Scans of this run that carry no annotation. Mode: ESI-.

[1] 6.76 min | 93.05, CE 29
* 59.90: 1
* 61.95: 3
* 92.79: 999

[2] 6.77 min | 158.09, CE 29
* 110.91: 7
* 111.80: 14
* 112.87: 21
* 139.00: 13
* 139.99: 6
* 158.06: 999

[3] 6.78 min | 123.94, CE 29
* 61.81: 999
* 78.55: 48
* 79.66: 755
* 104.74: 119
* 123.76: 393

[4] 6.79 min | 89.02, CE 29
* 70.91: 3
* 73.93: 1
* 88.75: 999

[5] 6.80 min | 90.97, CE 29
* 89.87: 99
* 90.77: 999

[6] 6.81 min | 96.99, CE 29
* 52.83: 31
* 96.75: 999

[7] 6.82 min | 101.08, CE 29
* 72.86: 12
* 81.84: 18
* 82.95: 4
* 100.79: 999

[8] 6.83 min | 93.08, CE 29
* 61.91: 4
* 92.85: 999

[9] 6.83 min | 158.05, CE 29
* 84.98: 7
* 111.76: 15
* 112.92: 19
* 138.94: 12
* 158.07: 999

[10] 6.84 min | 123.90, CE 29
* 61.80: 999
* 79.09: 162
* 79.77: 670
* 103.89: 56
* 104.74: 128
* 123.79: 420

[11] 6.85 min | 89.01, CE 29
* 87.81: 90
* 88.73: 999

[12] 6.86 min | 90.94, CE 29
* 71.00: 2
* 89.18: 11
* 90.74: 999

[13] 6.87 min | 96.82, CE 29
* 52.69: 31
* 96.67: 999

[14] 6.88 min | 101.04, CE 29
* 56.94: 3
* 72.90: 14
* 81.81: 20
* 100.78: 999

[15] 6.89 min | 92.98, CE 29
* 72.03: 1
* 90.96: 2
* 92.72: 999

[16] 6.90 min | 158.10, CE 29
* 111.89: 12
* 112.84: 25
* 139.07: 14
* 157.93: 999

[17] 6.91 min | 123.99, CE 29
* 61.67: 999
* 79.20: 192
* 79.85: 564
* 91.75: 57
* 104.66: 121
* 123.80: 478

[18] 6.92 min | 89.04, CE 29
* 87.94: 103
* 88.81: 999

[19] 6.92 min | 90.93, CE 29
* 73.08: 1
* 89.03: 4
* 90.78: 999

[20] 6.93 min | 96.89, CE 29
* 52.65: 33
* 96.69: 999

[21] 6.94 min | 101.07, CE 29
* 56.98: 1
* 70.96: 1
* 72.85: 14
* 73.96: 2
* 81.82: 18
* 100.80: 999

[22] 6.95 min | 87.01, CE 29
* 85.79: 81
* 86.77: 999

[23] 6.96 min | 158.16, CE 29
* 112.83: 23
* 158.06: 999

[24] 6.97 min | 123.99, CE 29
* 61.73: 999
* 79.59: 789
* 104.98: 71
* 123.94: 348

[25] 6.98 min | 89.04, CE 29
* 58.90: 4
* 70.97: 1
* 75.97: 1
* 88.72: 999

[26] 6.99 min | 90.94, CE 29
* 71.97: 1
* 90.74: 999

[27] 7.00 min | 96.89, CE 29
* 52.78: 35
* 96.69: 999

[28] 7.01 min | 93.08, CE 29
* 91.78: 59
* 92.72: 999

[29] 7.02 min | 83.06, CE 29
* 81.81: 31
* 82.76: 999

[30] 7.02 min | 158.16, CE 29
* 96.90: 6
* 101.12: 5
* 111.89: 14
* 112.97: 27
* 139.10: 22
* 139.94: 6
* 140.90: 14
* 157.98: 999

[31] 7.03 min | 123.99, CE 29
* 61.79: 999
* 79.14: 235
* 79.81: 606
* 104.82: 79
* 123.89: 417

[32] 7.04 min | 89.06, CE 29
* 87.75: 70
* 88.75: 999

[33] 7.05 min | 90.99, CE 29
* 89.93: 66
* 90.78: 999

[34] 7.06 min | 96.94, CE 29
* 52.75: 36
* 96.71: 999

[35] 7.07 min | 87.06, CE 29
* 86.03: 163
* 86.74: 999

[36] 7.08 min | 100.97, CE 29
* 72.85: 15
* 81.67: 35
* 82.92: 3
* 100.76: 999

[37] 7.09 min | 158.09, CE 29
* 96.87: 7
* 111.13: 7
* 112.18: 14
* 112.89: 21
* 113.88: 7
* 126.96: 7
* 139.01: 26
* 140.09: 5
* 158.09: 999

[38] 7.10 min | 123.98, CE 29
* 61.78: 999
* 79.54: 682
* 104.97: 46
* 123.80: 363

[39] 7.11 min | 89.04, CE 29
* 87.68: 95
* 88.74: 999

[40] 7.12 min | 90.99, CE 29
* 88.90: 4
* 90.79: 999

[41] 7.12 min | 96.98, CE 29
* 52.70: 22
* 96.70: 999

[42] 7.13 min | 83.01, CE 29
* 82.79: 999

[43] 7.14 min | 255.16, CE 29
* 128.73: 52
* 157.04: 55
* 164.94: 52
* 182.19: 55
* 192.21: 69
* 193.23: 57
* 196.71: 71
* 207.97: 69
* 210.12: 253
* 211.20: 244
* 211.91: 29
* 213.86: 112
* 226.24: 28
* 228.38: 59
* 231.84: 55
* 232.85: 198
* 235.89: 162
* 236.97: 482
* 238.11: 271
* 240.84: 207
* 241.87: 188
* 243.08: 43
* 245.91: 172
* 247.34: 29
* 255.26: 999

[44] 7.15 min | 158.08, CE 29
* 97.06: 6
* 111.07: 7
* 111.80: 20
* 112.93: 23
* 138.82: 25
* 139.99: 7
* 158.07: 999

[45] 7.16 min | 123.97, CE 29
* 61.73: 999
* 79.62: 695
* 104.96: 69
* 123.82: 354

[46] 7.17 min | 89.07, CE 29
* 88.72: 999

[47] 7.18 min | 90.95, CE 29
* 75.88: 1
* 90.84: 999

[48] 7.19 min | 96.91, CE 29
* 52.75: 33
* 96.69: 999

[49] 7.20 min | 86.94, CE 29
* 85.91: 117
* 86.75: 999

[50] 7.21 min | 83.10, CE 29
* 81.82: 34
* 82.76: 999

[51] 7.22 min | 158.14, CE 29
* 96.88: 7
* 111.62: 29
* 112.90: 22
* 138.96: 21
* 158.06: 999

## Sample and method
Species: Nicotiana tabacum
Run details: material: leaf; strain: White Burley; method: LC-MS negative ion mode, Thermo LTQ
Project: M-CMV infected Nicotiana tabacum
Repository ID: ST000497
